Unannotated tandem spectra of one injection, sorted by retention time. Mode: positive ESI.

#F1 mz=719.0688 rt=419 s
strong (>30%): 133.085 177.112 719.074 166.090 144.076 221.140
medium (5-30%): 188.104 232.130 265.165 243.152 124.080 254.143 210.116 199.126 146.093 168.106 155.098 717.079 183.081 131.069 309.190 102.066 298.170 276.154 717.423 175.096 117.090 235.793

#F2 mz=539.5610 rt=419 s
strong (>30%): 133.085 177.113 124.080 102.066 155.098 221.139 146.093
medium (5-30%): 144.076 166.090 199.126 188.103 168.107 243.151 232.130 210.117 265.165 190.119 131.070 287.168 309.193 276.157 254.143 193.111
weak (<5%): 301.844 178.114 298.169 134.088 175.094

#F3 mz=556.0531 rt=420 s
strong (>30%): 133.085 177.112 124.080 102.066 155.099 146.093
medium (5-30%): 221.139 199.126 168.107 243.152 265.165 144.076 166.090 188.103 556.059 190.120 210.117 309.191 254.144 232.130 117.090 134.089
weak (<5%): 111.072 178.115 131.070 175.096 212.133 276.156

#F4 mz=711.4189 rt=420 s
strong (>30%): 133.086 177.112 199.125 155.099 221.138 124.079 243.152
medium (5-30%): 146.092 265.163 394.270 117.090 102.067 168.107 144.076 309.192 263.175 166.089 183.081 178.115 190.117 709.062 132.068 298.170 131.069 210.116 263.146 175.096 287.182

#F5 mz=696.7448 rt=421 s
strong (>30%): 133.085 122.081 155.098 199.124 243.152 221.140 124.080 146.094 177.111
medium (5-30%): 144.076 188.102 339.190 317.207 210.113 383.171 265.169 233.124 118.084 379.223 183.084 134.087 190.118 102.066 232.132 117.090 490.249 694.392 241.191

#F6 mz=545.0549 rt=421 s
strong (>30%): 133.085 177.112 124.080 102.066 155.099 146.093
medium (5-30%): 221.139 199.126 168.107 265.165 243.151 542.232 144.077 175.097 188.104
weak (<5%): 131.070 541.226 210.117 117.089 166.090 111.072 190.121 212.133 222.142 309.191 134.089 178.114 287.177

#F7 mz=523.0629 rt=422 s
strong (>30%): 133.085 177.112 102.067 124.079 155.098 227.128 146.093
medium (5-30%): 221.138 265.165 199.126 373.184 144.075 190.120 166.092 254.143 117.091 188.103 245.136 168.110 239.094 219.997 265.143 256.096 178.116 257.818 175.098 228.131 255.092

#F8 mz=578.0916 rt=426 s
strong (>30%): 133.085 177.113 124.080 146.093 102.066 155.098 221.139
medium (5-30%): 199.126 168.107 265.165 243.152 188.103 166.090 418.188 175.096 210.116 131.070 309.193 190.120 232.129 144.076 134.088 117.090
weak (<5%): 111.072 178.115 317.207 235.791 212.133

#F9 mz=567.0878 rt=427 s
strong (>30%): 133.085 102.066 177.112 221.138 155.099 124.080 146.093 199.125
medium (5-30%): 144.076 243.151 166.090 188.104 168.108 265.165 117.090 190.120 232.130 309.192 418.188 210.117 213.790 313.030 254.142 175.096 276.156 418.690 149.083 559.842

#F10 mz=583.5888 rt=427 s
strong (>30%): 133.085 177.112 124.080 146.094 155.099 221.139 144.076 102.066
medium (5-30%): 199.125 243.151 168.107 188.104 166.091 210.116 581.822 265.165 581.666 117.089 190.119 232.129 131.070 254.144 581.326 160.045 309.193 111.072 134.089 212.132

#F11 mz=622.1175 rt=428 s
strong (>30%): 133.085 177.112 124.080 155.099 221.139 146.093 102.066
medium (5-30%): 199.125 243.152 265.165 168.107 166.090 188.103 144.077 117.090 190.120 210.116 309.191 232.130 131.069 254.143 134.089
weak (<5%): 175.097 287.175 212.134 178.116 276.155 111.072

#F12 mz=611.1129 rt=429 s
strong (>30%): 133.085 177.112 124.080 155.099 102.066 221.138 199.125 146.093
medium (5-30%): 168.108 243.152 265.165 227.128 190.119 166.090 117.090 188.104 144.077 309.190 134.089 131.070 232.130 353.217 175.097 212.134 443.228
weak (<5%): 178.116 210.117 461.239

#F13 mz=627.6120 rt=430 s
strong (>30%): 133.085 177.112 124.080 102.066
medium (5-30%): 221.139 155.099 146.093 166.090 144.077 199.126 188.103 265.164 168.108 243.151 232.130 210.117 254.143 117.090 276.156 134.089 190.120 131.070
weak (<5%): 175.096 309.193 235.794 111.072 212.133 301.843

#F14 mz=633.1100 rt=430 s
strong (>30%): 133.085 177.112 629.278 124.080 102.066 155.098 221.138 146.093
medium (5-30%): 199.125 630.282 243.152 265.165 168.107 166.090 144.076 188.103 117.090 190.120 309.191 631.284 210.116 232.129 134.089
weak (<5%): 287.176 633.105 254.142 175.097 131.070

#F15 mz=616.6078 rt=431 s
strong (>30%): 133.086 177.112 124.080 102.066 221.138 146.093 155.099 199.126
medium (5-30%): 144.077 166.089 243.151 210.116 265.164 188.104 254.144 168.108 117.090 190.121 309.190 287.171 212.132 232.128 134.089 276.157 178.116 115.075 369.213
weak (<5%): 131.069

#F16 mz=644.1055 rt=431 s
strong (>30%): 133.085 177.112 124.080 102.066 221.138 155.099 146.093
medium (5-30%): 199.125 243.151 168.107 265.165 166.090 144.076 190.120 188.104 117.090 232.130 210.116 309.189 175.097 131.070 134.089 212.134
weak (<5%): 254.143 644.111 111.072 219.122 287.177

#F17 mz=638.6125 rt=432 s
strong (>30%): 133.085 177.112 155.098 124.080 102.066 221.138 146.093 199.125
medium (5-30%): 166.090 144.076 188.103 243.152 265.164 168.107 232.129 210.116 254.143 190.120 276.157 131.069 309.190 134.089 117.090 287.174 178.116 212.134
weak (<5%): 279.840 175.096

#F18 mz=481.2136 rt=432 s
strong (>30%): 133.085 124.079 102.067 177.112
medium (5-30%): 144.074 166.091 146.093 215.106 155.097 449.191 101.058 239.095 232.132 102.041 201.113 151.058 178.114 391.192 107.071 463.210 233.115 243.121 147.078 464.209 122.066 181.077 250.145 251.051

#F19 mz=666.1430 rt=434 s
strong (>30%): 133.085 177.112 124.080 221.138 155.099 146.093
medium (5-30%): 102.066 199.126 265.165 243.152 168.107 144.077 166.090 117.090 190.119 309.191 188.104 131.070 134.088 210.117 232.130
weak (<5%): 175.096 254.142 287.176 178.115 111.072 353.217 279.842

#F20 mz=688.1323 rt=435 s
strong (>30%): 133.085 177.112 124.080 221.139 102.066
medium (5-30%): 155.099 146.093 199.126 166.090 265.165 168.107 188.104 243.152 688.137 210.116 144.076 117.090 232.130 309.191 190.120 254.143 131.070 212.133
weak (<5%): 276.155 175.096 178.116 287.177 111.072

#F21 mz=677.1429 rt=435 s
strong (>30%): 133.085 177.112 124.080 155.099 221.138 146.093 102.066 199.125
medium (5-30%): 243.152 265.165 168.107 190.120 188.104 117.090 144.076 309.191 166.090 131.070 134.089 287.177 175.096 254.144 353.217 232.130 111.072 212.133 210.117
weak (<5%): 677.134

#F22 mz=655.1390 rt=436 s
strong (>30%): 339.047
medium (5-30%): 133.085 177.113 340.051 102.066 124.080 146.093 199.125 144.076 221.139 155.098 166.090
weak (<5%): 357.059 188.104 243.152 210.118 131.070 190.120 168.106 265.166 341.054 117.090 317.067 134.088 232.129 254.143 282.060 348.221

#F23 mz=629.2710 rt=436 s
strong (>30%): 133.085 629.279 102.066
medium (5-30%): 177.111 124.079 146.093 166.089 348.220 144.076 168.107 155.100 188.103 117.090 297.151 317.066 254.140 315.157 111.073 221.137 590.724
weak (<5%): 196.101 590.329 134.088 193.113 233.072 270.153 98.982 125.088

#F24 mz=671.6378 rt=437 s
strong (>30%): 133.085 177.112 146.092 124.080
medium (5-30%): 102.066 155.098 188.103 221.139 166.092 199.125 210.116 168.107 144.077 243.151 117.089 265.163 669.453 669.379 221.118 669.712 669.624 348.220 212.134 235.793 429.189 254.144 190.121 669.300

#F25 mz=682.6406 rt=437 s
strong (>30%): 133.085 177.112 146.093 124.080 155.099 102.067
medium (5-30%): 351.189 221.139 144.077 199.125 188.103 168.107 232.131 166.091 210.117 117.091 190.119 265.164 254.145 243.150 113.058 134.088 175.098 309.193 235.794 178.116 276.158 131.069

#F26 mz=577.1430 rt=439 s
strong (>30%): 133.085 177.112 124.080 102.066 146.093 155.098
medium (5-30%): 221.138 199.125 168.107 265.165 243.152 144.076 166.090 188.103 190.120 210.116 117.090 232.129 131.070 309.190
weak (<5%): 212.134 175.096 254.143 134.089 111.072 178.115 279.840 276.156

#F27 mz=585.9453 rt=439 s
strong (>30%): 133.085 177.112 124.080 102.066 146.093 155.098
medium (5-30%): 221.139 199.125 168.107 144.076 243.151 166.090 265.165 190.120 188.103 210.116 117.090 232.129 309.191 131.069
weak (<5%): 254.143 134.089 212.133 175.096 178.115 279.841 276.156 111.071

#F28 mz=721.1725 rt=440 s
strong (>30%): 133.085 177.112 221.138 124.080 102.066
medium (5-30%): 199.125 146.093 168.107 155.099 243.152 188.104 265.165 717.327 190.119 166.091 117.090 157.064 144.076 309.190 444.163 212.132 254.143 425.192 232.131 175.095 397.246 134.088 564.067

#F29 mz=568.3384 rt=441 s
strong (>30%): 133.085 177.112 124.080 391.121 155.098 102.066 221.138 146.094
medium (5-30%): 215.037 199.125 233.050 566.312 565.980 392.124 166.090 265.163 168.106 243.152 190.120 144.075 188.103 566.648 111.072 409.131 157.065 407.118 131.069 117.090

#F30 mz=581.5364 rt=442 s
strong (>30%): 133.085 177.112 124.080 102.066 155.099 157.064 146.093 221.139
medium (5-30%): 199.125 168.107 243.151 158.068 265.164 405.078 131.069 190.120 188.103 144.076 175.096 166.090 407.086 404.070 230.002 186.014
weak (<5%): 134.089 117.090 111.072 183.080

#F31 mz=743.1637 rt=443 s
strong (>30%): 133.085 177.111 124.079 221.138 146.093
medium (5-30%): 155.099 199.125 168.107 102.066 166.091 157.064 243.151 526.360 213.159 188.102 144.075 530.354 265.165 413.276 625.426 190.119 389.109 117.090 314.212 309.187 210.118 254.140 232.130

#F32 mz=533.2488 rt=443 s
strong (>30%): 102.067 133.086 124.080 287.204 177.113
medium (5-30%): 146.093 144.076 155.098 157.065 361.239 111.071 168.107 117.089 199.124 131.068 288.207 166.090 134.091 113.059 221.139
weak (<5%): 188.101 115.075 393.212 140.030 174.072 152.060 289.203 178.115

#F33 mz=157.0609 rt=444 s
strong (>30%): 128.061
medium (5-30%): 155.060 127.053 129.067 102.045
weak (<5%): 126.045 115.053 157.064 145.064 103.053 130.071 129.044

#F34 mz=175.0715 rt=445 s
strong (>30%): 128.061 129.068
medium (5-30%): 155.060 127.053 115.053 157.065
weak (<5%): 117.069 130.072 145.064 107.048 102.045 156.063 126.046 103.053 105.043 158.068

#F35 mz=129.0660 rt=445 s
strong (>30%): 129.067 102.045 127.053 126.045
medium (5-30%): 115.052 103.050 101.040 116.060 105.043
weak (<5%): 113.939 102.101 117.066 95.048 100.030 102.067 126.986

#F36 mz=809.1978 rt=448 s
strong (>30%): 133.085 177.112 413.141 412.135 146.093 221.137
medium (5-30%): 124.079 414.143 425.191 102.066 390.155 265.164 168.106 166.089 372.146 418.113 415.146 155.098 199.126 243.154 417.113 144.077 131.069 188.105 210.117 178.115 287.179 353.217

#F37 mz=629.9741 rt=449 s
strong (>30%): 133.085 177.112 124.079 146.093 102.066 221.138
medium (5-30%): 155.099 168.107 144.076 166.090 199.125 188.103 265.164 243.151 210.116 190.120 232.130 117.089 254.143 134.089 309.190 131.069 276.156 330.112 175.096
weak (<5%): 212.132 390.152 178.114

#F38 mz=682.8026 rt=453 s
strong (>30%): 133.085 177.112 124.080 146.093
medium (5-30%): 102.066 155.099 199.125 221.139 243.152 166.090 144.076 188.104 168.107 232.129 265.164 309.191 190.120 131.069 210.116 117.090 254.143 212.133 134.088 175.095 355.270 276.155
weak (<5%): 235.794 234.146

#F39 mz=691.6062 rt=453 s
strong (>30%): 133.085 177.112 124.080 155.099
medium (5-30%): 146.093 221.139 144.077 102.066 166.091 210.116 188.103 168.107 199.126 232.130 117.090 265.165 243.152 254.142 412.137 221.120 190.120 276.155 299.165 131.070 265.143 161.117 309.171 280.152

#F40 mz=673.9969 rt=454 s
strong (>30%): 133.085 177.112 124.079 102.066 146.094 168.107 221.138 155.099
medium (5-30%): 144.077 199.126 166.090 287.197 243.151 210.116 188.103 117.090 265.166 232.129 190.120 254.143 270.170 276.156 134.089 299.164 265.145 131.069 309.189 133.061

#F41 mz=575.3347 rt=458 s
strong (>30%): 299.165
medium (5-30%): 133.085 300.168 102.066 124.080
weak (<5%): 177.112 146.093 301.163 259.172 155.098 144.077 166.090 168.107

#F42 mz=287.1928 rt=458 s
strong (>30%): 155.085 133.058 211.143 152.946 117.073 131.047 212.045 243.049
medium (5-30%): 180.081 150.982 155.140 128.061 105.069 241.074 95.086 116.033 182.070 183.080 99.004 184.052 269.070 284.090 244.036 265.063 165.067 240.046 139.926 242.102

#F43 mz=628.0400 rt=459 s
strong (>30%): 133.085 299.165 324.056 323.053 124.080 177.112 102.066 146.093 221.138 328.098
medium (5-30%): 155.099 199.125 168.107 300.168 166.090 144.076 265.164 325.058 190.120 210.116 117.090 188.102 243.152 232.131 254.142 134.089 341.064 212.133

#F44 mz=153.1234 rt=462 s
strong (>30%): 128.061
medium (5-30%): 107.084 95.084 127.053 103.053 109.100 97.064 105.043 129.069 95.048 135.117 153.125
weak (<5%): 110.104 106.069 132.051 97.100 104.057 111.080 105.068 107.045 128.086 102.046 109.068 108.088 119.049 138.045 108.042 145.059

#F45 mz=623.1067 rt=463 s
strong (>30%): 133.085 102.066 124.080 177.112
medium (5-30%): 146.093 155.099 144.076 166.090 117.090 221.138 299.165 168.107 188.103 131.069 199.125 134.088
weak (<5%): 111.072 113.058 115.074 323.052 175.096 303.087 210.117 232.130 190.120 193.112 178.116 254.142

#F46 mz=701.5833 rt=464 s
strong (>30%): 133.085 124.080 102.066 177.112 144.076
medium (5-30%): 146.093 166.090 168.107 188.103 117.090 155.099 221.139 131.069 210.115 111.071 134.089 221.119 193.110 342.263 403.280
weak (<5%): 113.059 173.098 254.143 276.155 199.127 175.097 201.110 115.074

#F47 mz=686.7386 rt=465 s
strong (>30%): 133.085 177.112 124.080 146.093 102.066 155.098
medium (5-30%): 166.091 144.076 188.103 168.108 199.125 221.138 403.279 683.637 232.129 117.090 243.153 265.169 131.070 210.117 276.156 175.096 178.115 429.187 683.317 190.119 683.382 360.276

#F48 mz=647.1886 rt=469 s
strong (>30%): 133.085 102.066 124.080 177.112
medium (5-30%): 146.093 144.076 155.099 168.107 221.139 166.091 117.090 115.075 188.103 131.069 210.117 190.121 232.129
weak (<5%): 199.126 149.085 113.059 193.111 134.090 175.096 265.166 178.115 159.101 207.788 202.118

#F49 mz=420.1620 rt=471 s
strong (>30%): 215.107 159.044 233.118
medium (5-30%): 232.134 149.023 115.038 216.109 197.096 177.057 196.096 173.096 160.048 388.141 360.147 173.062 224.092 156.028 128.034 133.064 130.076 147.043 147.078 342.129 155.087 250.144
weak (<5%): 407.176 150.027 370.127

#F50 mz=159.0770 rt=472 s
strong (>30%): 128.061 115.053 129.070 144.057
medium (5-30%): 103.052 116.062 131.084 117.070 144.081 155.060 141.071 127.053 100.942 143.081 105.068 116.047 145.060 157.064 113.958 132.087 102.046 106.992 119.037 130.071 142.069
weak (<5%): 146.962 152.986 101.042

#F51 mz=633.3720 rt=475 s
strong (>30%): 133.086 102.066 124.080 177.112 146.093
medium (5-30%): 144.076 155.099 166.090 117.090 221.139 337.069 245.132 188.103 168.107 135.090 276.171 210.117 131.070 248.176 217.137 190.120
weak (<5%): 111.072 134.088 358.216 175.097 199.126 115.075 232.129

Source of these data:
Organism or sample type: Photorhabdus or Xenorhabdus
Instrument: impact
Preparation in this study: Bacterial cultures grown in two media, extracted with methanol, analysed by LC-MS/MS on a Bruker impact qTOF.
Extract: methanol
Method: Bruker impact qTOF LC-MS/MS
Material: bacterial culture extract
Title: PhotoXeno Thai screen
Tags: Thailand, Bacteria, Xenorhabdus, Photorhabdus
